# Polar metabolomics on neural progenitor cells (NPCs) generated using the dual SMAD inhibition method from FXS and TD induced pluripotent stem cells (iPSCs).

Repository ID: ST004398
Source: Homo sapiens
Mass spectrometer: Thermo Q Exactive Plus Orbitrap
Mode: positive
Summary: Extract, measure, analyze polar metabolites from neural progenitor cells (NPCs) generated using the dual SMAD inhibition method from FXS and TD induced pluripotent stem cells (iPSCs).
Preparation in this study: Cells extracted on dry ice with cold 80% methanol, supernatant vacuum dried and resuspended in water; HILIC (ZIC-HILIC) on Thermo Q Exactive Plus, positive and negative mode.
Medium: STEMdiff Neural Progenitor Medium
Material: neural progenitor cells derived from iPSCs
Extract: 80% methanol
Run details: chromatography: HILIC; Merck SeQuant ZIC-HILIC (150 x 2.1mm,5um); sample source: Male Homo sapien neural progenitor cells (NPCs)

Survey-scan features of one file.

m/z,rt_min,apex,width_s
74.097,0.31,5.2e6,9
74.097,0.65,5.8e6,17
158.096,0.65,3.1e6,42
136.062,0.77,7.6e5,95
86.097,1.11,2.2e6,6
124.087,1.11,9.4e5,97
110.072,1.11,8.3e5,98
74.097,1.39,4.8e6,17
144.982,1.59,2.3e6,9
237.196,1.61,7.7e5,50
97.076,1.63,3.1e6,76
112.087,1.63,1.1e6,85
339.289,1.83,5.3e6,9
792.574,1.83,8.1e5,9
790.559,1.85,1.4e6,7
788.544,1.85,1.4e6,7
627.535,1.85,8.5e5,7
629.550,1.85,8.3e5,7
603.535,1.85,7.7e5,7
750.542,1.90,9.7e5,10
84.508,1.90,8.9e5,18
663.453,1.90,8.3e5,9
768.553,1.90,8.1e5,11
742.538,1.90,7.8e5,14
490.425,1.90,7.6e5,9
744.553,1.92,2.7e6,26
716.522,1.92,9.1e5,16
756.554,1.94,2.4e6,17
782.568,1.94,1.5e6,18
808.585,1.94,7.9e5,18
758.569,1.97,2.2e7,18
784.584,1.97,6.4e6,18
730.538,1.97,4.7e6,16
295.190,1.97,2.3e6,9
812.615,1.97,2.0e6,24
810.600,1.97,2.0e6,18
312.217,1.97,1.3e6,10
84.285,1.97,1.1e6,17
732.554,1.99,2.1e7,17
393.286,1.99,4.3e6,10
328.212,1.99,2.7e6,10
376.259,1.99,2.0e6,9
704.523,1.99,1.8e6,14
786.600,2.02,2.6e7,24
415.211,2.02,7.1e6,10
706.538,2.02,4.0e6,20
413.253,2.02,3.2e6,11
432.238,2.02,3.2e6,10
311.185,2.02,3.0e6,10
246.152,2.02,1.3e6,9
87.400,2.02,1.3e6,21
81.394,2.02,1.1e6,17
460.269,2.02,1.1e6,11
119.086,2.02,8.9e5,11
184.073,2.02,7.8e5,26
356.243,2.02,7.1e5,9
718.574,2.02,6.9e5,20
760.584,2.04,3.9e7,26
387.180,2.04,2.6e6,10
84.509,2.04,2.0e6,23
404.207,2.04,1.4e6,10
429.248,2.04,1.4e6,10
744.589,2.04,7.4e5,23
84.620,2.09,8.8e5,20
288.253,2.09,6.9e5,10
734.568,2.11,5.3e6,27
788.612,2.11,5.2e6,34
746.605,2.11,1.9e6,33
267.180,2.11,1.5e6,8
814.631,2.11,1.4e6,33
553.338,2.11,9.5e5,11
675.544,2.11,9.5e5,14
240.180,2.13,6.0e7,8
284.207,2.13,1.6e7,8
223.154,2.13,1.2e7,8
703.574,2.13,8.8e6,20
147.102,2.13,1.4e6,7
467.301,2.13,1.0e6,13
487.299,2.16,4.3e6,11
103.076,2.16,3.2e6,8
509.312,2.16,2.8e6,13
423.275,2.16,1.8e6,10
531.325,2.16,1.7e6,11
445.288,2.16,1.5e6,10
731.606,2.16,1.1e6,26
912.537,2.16,1.1e6,11
489.315,2.16,7.5e5,10
74.711,2.16,7.4e5,6
465.285,2.18,5.1e6,10
443.272,2.18,5.0e6,11
421.259,2.18,4.6e6,11
601.038,2.18,4.0e6,16
615.713,2.18,3.0e6,13
780.458,2.18,2.6e6,11
824.484,2.18,2.5e6,10
630.389,2.18,1.9e6,14
868.511,2.18,1.9e6,10
401.262,2.18,1.5e6,8
892.539,2.18,1.1e6,13
79.603,2.18,1.0e6,7
645.398,2.18,9.8e5,16
379.249,2.18,9.6e5,11
521.986,2.18,9.0e5,13
522.355,2.18,8.0e5,13
536.661,2.18,7.5e5,13
542.336,2.20,8.6e6,16
557.012,2.20,8.5e6,14
804.487,2.20,6.8e6,14
571.687,2.20,6.2e6,14
586.362,2.20,5.2e6,14
399.246,2.20,3.2e6,11
848.513,2.20,2.7e6,13
72.321,2.20,8.7e5,7
716.435,2.23,2.3e7,13
738.448,2.23,1.9e7,13
760.461,2.23,1.5e7,13
782.474,2.23,1.1e7,14
527.661,2.23,9.4e6,14
512.985,2.23,8.7e6,14
498.310,2.23,6.9e6,13
483.635,2.23,4.4e6,13
826.500,2.23,4.3e6,14
736.432,2.23,2.7e6,11
648.380,2.23,1.5e6,10
496.340,2.23,1.3e6,11
79.603,2.23,1.1e6,8
507.310,2.23,1.1e6,13
377.233,2.23,1.1e6,13
492.635,2.23,1.1e6,13
82.049,2.23,9.3e5,8
77.213,2.23,9.0e5,10
477.959,2.23,8.5e5,11
289.162,2.23,8.2e5,34
914.551,2.23,7.2e5,11
454.283,2.23,7.1e5,13
84.495,2.23,7.1e5,13
672.408,2.25,3.0e7,13
650.395,2.25,2.9e7,11
694.422,2.25,2.9e7,13
628.382,2.25,2.7e7,11
606.369,2.25,2.4e7,13
692.406,2.25,2.1e6,11
468.959,2.25,1.7e6,13
74.712,2.25,1.6e6,10
72.266,2.25,1.6e6,10
870.526,2.25,1.6e6,14
77.158,2.25,1.5e6,11
572.690,2.25,1.4e6,13
645.064,2.25,1.2e6,16
663.895,2.25,1.1e6,10
641.882,2.25,1.0e6,13
74.767,2.25,9.9e5,10
575.842,2.25,9.1e5,10
619.868,2.25,8.3e5,11
553.828,2.25,8.3e5,6
79.659,2.25,7.6e5,6
82.105,2.25,6.9e5,13
584.356,2.28,1.8e7,11
562.343,2.28,1.4e7,11
540.330,2.28,9.9e6,10
197.117,2.28,1.1e6,8
597.855,2.28,1.1e6,10
531.817,2.28,8.1e5,8
518.317,2.30,5.6e6,11
209.138,2.30,3.9e6,7
496.304,2.30,3.1e6,11
474.291,2.30,1.7e6,10
226.180,2.30,1.5e6,8
244.191,2.30,9.3e5,8
226.165,2.30,9.0e5,7
452.278,2.30,7.3e5,10
165.112,2.37,4.3e6,7
182.139,2.37,1.2e6,7
813.683,2.39,1.6e6,36
86.097,2.42,7.4e6,10
299.149,2.44,2.1e7,6
135.081,2.44,1.3e7,6
165.076,2.44,8.7e6,7
344.207,2.44,5.9e6,7
321.131,2.44,5.6e6,7
107.086,2.44,2.9e6,7
316.175,2.44,2.3e6,6
129.055,2.44,1.7e6,7
119.086,2.44,1.5e6,7
147.065,2.44,1.4e6,7
91.055,2.44,1.2e6,7
239.149,2.44,1.0e6,6
111.044,2.44,7.7e5,7
325.145,2.44,7.3e5,7
337.105,2.46,1.4e6,7
239.139,2.46,1.2e6,11
195.123,2.51,7.7e5,20
114.092,2.56,2.7e6,13
245.136,2.58,1.8e6,23
104.107,2.61,9.4e5,47
181.026,2.63,1.8e6,11
144.982,2.63,7.1e5,14
360.362,2.73,6.8e6,30
332.331,2.87,4.0e7,27
362.326,2.87,2.9e6,26
171.149,2.92,5.9e6,38
73.077,2.92,2.4e6,9
144.982,2.92,1.9e6,6
146.980,2.92,9.8e5,6
192.069,2.94,9.6e5,31
298.097,2.94,9.0e5,23
304.300,3.06,1.5e7,26
123.055,3.18,1.2e7,17
178.123,3.32,1.7e6,77
144.066,3.32,1.1e6,21
104.071,3.32,1.0e6,111
148.043,3.34,1.6e6,19
176.038,3.39,1.8e6,17
144.066,3.39,1.0e6,13
246.170,3.51,1.4e6,26
158.096,3.58,1.2e6,91
252.109,3.58,6.8e5,20
320.295,3.63,1.7e6,27
144.982,3.63,1.7e6,6
306.264,3.63,1.7e6,23
146.980,3.63,7.9e5,6
152.071,3.70,2.0e6,14
170.081,3.73,2.2e7,14
271.074,3.75,3.2e6,21
88.076,3.75,2.3e6,70
97.076,3.75,1.9e6,110
72.081,3.75,1.0e6,110
86.097,3.80,4.7e6,19
144.982,3.80,1.2e6,10
150.055,3.80,9.0e5,16
112.087,3.80,8.7e5,104
111.092,3.80,8.2e5,155
168.066,3.82,1.5e6,14
232.154,3.94,1.1e7,24
268.104,4.11,9.4e5,17
310.216,4.15,9.4e5,23
465.206,4.22,2.2e6,20
686.314,4.22,2.2e6,16
74.061,4.22,7.5e5,127
443.224,4.25,7.7e6,14
267.173,4.25,5.2e6,21
907.423,4.25,1.5e6,11
664.333,4.25,7.5e5,11
222.116,4.27,1.2e8,20
244.098,4.27,6.9e6,24
86.097,4.27,3.1e6,20
260.071,4.27,2.3e6,24
73.077,4.27,1.7e6,14
140.038,4.27,1.4e6,20
136.062,4.27,1.2e6,103
325.179,4.27,7.3e5,23
98.072,4.34,2.0e6,181
154.990,4.34,1.4e6,13
112.087,4.34,1.2e6,6
140.082,4.34,8.4e5,184
122.071,4.34,7.3e5,133
137.082,4.34,7.1e5,6
126.066,4.37,1.4e6,20
90.055,4.37,7.2e5,10
202.107,4.39,2.8e6,20
136.062,4.44,2.8e6,16
220.118,4.46,1.1e8,18
242.100,4.46,1.0e7,18
184.097,4.46,1.2e6,17
246.114,4.46,1.2e6,17
324.091,4.46,7.4e5,17
100.112,4.48,8.3e5,214
87.045,4.53,1.4e6,70
137.046,4.56,1.6e7,18
275.075,4.58,2.2e6,20
114.066,4.60,6.4e6,14
218.139,4.67,4.5e6,18
123.055,4.67,3.6e6,54
86.097,4.67,2.7e6,6
88.076,4.67,2.3e6,41
97.076,4.67,1.6e6,40
90.055,4.67,9.8e5,26
73.077,4.70,1.2e6,11
118.065,4.75,7.1e5,7
103.055,4.77,2.4e6,7
234.077,4.77,1.1e6,57
166.086,4.82,6.8e7,14
120.081,4.82,3.9e7,14
210.050,4.82,1.1e6,16
101.108,4.82,7.4e5,17
149.060,4.82,7.1e5,14
132.066,4.84,9.2e5,33
88.076,4.91,4.6e6,9
114.055,4.91,9.3e5,24
112.087,4.91,8.8e5,65
294.154,4.91,7.2e5,20
73.077,4.93,1.6e6,30
88.076,4.98,8.0e6,11
112.051,5.08,3.5e7,17
455.188,5.08,4.7e6,13
250.080,5.08,9.5e5,16
114.066,5.10,8.0e5,20
86.097,5.15,4.2e6,4
228.098,5.15,3.5e6,21
86.097,5.17,6.0e6,7
104.071,5.22,1.2e6,72
132.102,5.27,4.9e7,13
86.097,5.27,1.6e7,13
133.105,5.27,3.4e6,13
171.113,5.27,2.0e6,191
72.081,5.27,1.7e6,51
213.098,5.34,9.9e5,23
241.079,5.34,7.8e5,7
283.070,5.34,7.2e5,7
277.062,5.36,3.6e6,11
152.057,5.39,4.6e6,13
123.055,5.39,3.3e6,13
327.206,5.39,2.5e6,10
268.104,5.39,9.3e5,13
219.097,5.41,8.0e6,13
130.050,5.41,1.4e6,17
97.076,5.41,1.3e6,28
162.076,5.43,2.3e6,11
198.087,5.46,7.8e6,13
110.072,5.46,8.1e5,171
99.091,5.46,7.8e5,6
204.123,5.48,4.3e7,14
239.129,5.50,1.7e6,11
239.068,5.55,4.3e6,11
239.122,5.55,4.2e6,17
239.140,5.55,2.9e6,10
239.133,5.55,1.9e6,7
239.147,5.55,1.8e6,13
99.091,5.55,1.5e6,13
477.250,5.55,1.0e6,18
221.095,5.55,8.9e5,14
477.099,5.55,7.9e5,8
715.303,5.57,1.6e7,17
370.200,5.57,6.4e6,17
953.401,5.57,3.8e6,15
237.320,5.57,1.9e6,15
240.912,5.57,1.8e6,15
312.195,5.57,9.6e5,21
79.478,5.57,7.3e5,13
481.196,5.57,7.1e5,14
239.106,5.60,1.6e9,20
477.204,5.60,4.3e8,17
132.102,5.60,1.6e7,11
174.149,5.60,2.2e6,18
152.037,5.60,1.1e6,17
119.300,5.60,8.9e5,17
118.086,5.62,2.6e6,7
131.118,5.62,1.8e6,78
240.915,5.62,1.5e6,15
237.317,5.62,1.5e6,15
285.167,5.62,1.2e6,30
242.098,5.62,7.0e5,18
132.102,5.67,1.5e7,11
239.226,5.67,1.3e6,8
284.164,5.74,1.0e7,31
450.193,5.74,1.4e6,32
104.053,5.74,1.2e6,6
151.061,5.74,9.5e5,7
248.149,5.74,9.1e5,13
74.097,5.76,3.4e6,17
388.157,5.76,3.4e6,11
88.076,5.76,2.5e6,11
975.383,5.76,1.6e6,27
342.169,5.76,9.0e5,38
150.058,5.78,1.5e7,13
737.285,5.78,5.2e6,31
133.032,5.78,4.6e6,14
515.161,5.78,1.2e6,16
205.097,5.81,2.7e6,17
443.196,5.81,1.2e6,11
72.081,5.81,7.1e5,20
499.187,5.83,8.2e6,16
188.071,5.83,2.2e6,16
189.087,5.83,1.4e6,13
73.077,5.83,9.6e5,47
97.076,5.83,8.4e5,46
112.051,5.85,9.2e5,7
139.050,5.85,8.5e5,6
277.062,5.88,4.4e6,21
327.206,5.88,2.9e6,23
148.060,5.88,7.9e5,13
261.088,5.90,1.2e7,21
123.055,5.90,3.5e6,80
139.050,5.95,1.4e6,10
72.081,5.95,1.1e6,9
482.191,5.97,2.3e6,14
283.070,6.00,1.0e6,31
504.173,6.00,7.4e5,13
244.093,6.02,5.3e6,14
487.178,6.02,2.0e6,10
112.051,6.04,9.7e6,14
74.097,6.04,3.9e6,23
266.075,6.04,1.7e6,13
72.081,6.09,1.3e6,13
123.041,6.09,8.0e5,21
72.081,6.26,4.0e6,10
282.120,6.26,1.2e6,16
98.072,6.26,9.6e5,75
104.071,6.28,1.3e6,37
88.076,6.31,2.6e6,37
